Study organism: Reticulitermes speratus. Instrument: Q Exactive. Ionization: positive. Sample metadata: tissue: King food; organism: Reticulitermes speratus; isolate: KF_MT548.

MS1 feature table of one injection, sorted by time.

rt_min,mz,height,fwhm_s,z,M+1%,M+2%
45.06,573.900,6.0e5,9,-,-,-
45.40,325.178,2.1e5,1709,-,-,-
45.52,574.903,1.6e5,18,-,-,-
45.58,470.846,2.3e5,17,1,19,39
45.58,593.810,1.4e5,10,1,29,-
45.61,573.900,1.0e6,11,-,-,-
45.61,555.854,8.2e5,10,1,28,8
45.61,468.845,2.7e5,17,-,-,-
45.61,569.906,2.6e5,17,-,-,-
45.61,571.905,2.1e5,18,1,15,-
45.61,530.903,2.0e5,16,-,-,-
45.61,527.859,1.8e5,16,1,29,-
45.61,553.859,1.7e5,8,-,-,-
45.61,615.912,1.5e5,8,1,25,-
45.61,511.872,1.4e5,17,-,-,-
45.61,633.958,1.3e5,17,-,-,-
45.61,577.836,1.2e5,16,1,19,-
45.64,304.219,1.2e5,1051,-,-,-
46.09,555.854,1.1e6,9,1,28,-
46.09,573.900,1.1e6,9,1,20,4
46.09,569.906,3.5e5,9,1,23,63
46.09,470.846,3.3e5,9,-,-,-
46.09,527.859,2.6e5,9,-,-,-
46.09,593.810,2.5e5,9,-,-,-
46.09,530.903,2.5e5,9,-,-,-
46.09,577.836,2.2e5,9,1,24,-
46.09,615.912,2.1e5,9,1,27,-
46.09,468.846,2.1e5,6,-,-,-
46.09,511.873,1.9e5,9,-,-,-
46.09,553.859,1.8e5,9,-,-,-
46.09,550.875,1.7e5,9,-,-,-
46.09,513.843,1.5e5,9,-,-,-
46.09,487.872,1.5e5,9,-,-,-
46.09,451.814,1.4e5,9,-,-,-
46.09,597.804,1.3e5,16,-,-,-
46.53,573.900,4.7e5,6,1,22,6
46.53,555.854,2.7e5,12,1,28,6
46.98,573.901,2.5e5,10,1,24,-
46.98,555.854,1.1e5,8,-,-,-
47.08,874.786,1.3e5,11,1,64,23
47.14,900.802,3.5e5,8,1,72,24
47.16,921.732,2.6e5,8,1,54,-
47.16,304.263,1.4e5,93,-,-,-
47.22,555.854,1.1e5,8,-,-,-
47.36,573.901,2.0e5,6,-,-,-
47.38,555.854,1.3e5,8,-,-,-
47.57,555.854,5.2e5,10,1,26,9
47.57,593.810,1.2e5,10,1,21,25
47.57,527.859,1.1e5,10,-,-,-
47.61,573.900,7.3e5,10,1,21,-
47.61,470.846,1.7e5,10,-,-,-
47.61,571.905,1.6e5,13,-,-,-
47.61,569.906,1.5e5,15,1,36,-
47.61,530.903,1.4e5,13,-,-,-
47.61,513.843,1.3e5,12,1,15,-
47.79,897.732,1.4e5,8,1,59,21
47.81,876.802,2.8e5,8,1,52,20
47.84,902.818,3.4e5,9,1,52,21
47.84,923.748,1.8e5,9,1,64,21
48.25,573.900,4.4e5,10,-,-,-
48.25,555.854,1.8e5,8,-,-,-
48.51,304.267,2.2e5,808,1,17,-
48.54,304.263,1.6e5,43,1,24,-
48.85,429.240,2.5e5,898,-,-,-
48.87,573.900,8.7e5,10,1,19,5
48.87,555.854,3.3e5,10,-,-,-
48.87,569.906,2.0e5,10,-,-,-
48.87,571.906,2.0e5,10,-,-,-
48.87,513.842,1.5e5,10,-,-,-
48.87,470.846,1.3e5,7,-,-,-
49.47,573.900,1.2e5,8,-,-,-
49.70,573.900,2.6e5,6,1,28,-
49.91,573.900,2.6e5,7,-,-,-
50.25,304.230,2.6e5,2411,-,-,-
50.53,573.901,2.4e5,6,1,20,-
50.85,573.901,1.3e5,8,-,-,-
51.41,573.901,3.2e5,6,1,22,-
51.48,304.263,1.5e5,114,-,-,-
52.13,573.900,3.9e5,28,1,24,6
52.13,555.854,1.3e5,6,1,24,-
52.98,304.263,1.7e5,199,-,-,-
53.07,327.008,4.1e5,2247,1,12,-
53.12,573.900,7.2e5,11,1,16,-
53.12,555.854,1.6e5,10,1,28,-
53.58,571.905,1.3e5,23,1,20,-
53.76,555.854,1.2e5,27,-,-,-
53.92,304.199,1.4e5,10,-,-,-
55.37,304.267,2.4e5,623,-,-,-
55.40,329.005,3.8e5,2297,-,-,-
55.40,569.906,1.2e5,34,1,24,-
55.43,574.903,1.7e5,37,1,25,-
55.43,555.854,1.5e5,30,-,-,-
55.43,513.843,1.4e5,41,1,20,-
55.43,597.805,1.1e5,38,-,-,-
56.57,633.958,1.2e5,38,1,22,-
56.78,331.002,1.5e5,1252,1,11,-
58.27,243.019,1.9e5,479,-,-,-
58.62,414.173,1.5e5,372,-,-,-
58.68,574.903,1.8e5,64,-,-,-
58.68,513.843,1.6e5,62,1,16,-
58.72,262.050,3.5e5,403,-,-,-
58.83,555.854,1.4e5,19,1,28,-
59.04,304.234,1.6e5,65,-,-,-
59.19,571.905,1.8e5,30,1,19,-
59.19,597.804,1.4e5,30,-,-,-
59.37,285.154,1.2e5,321,1,15,-
59.46,280.097,2.7e5,279,-,-,-
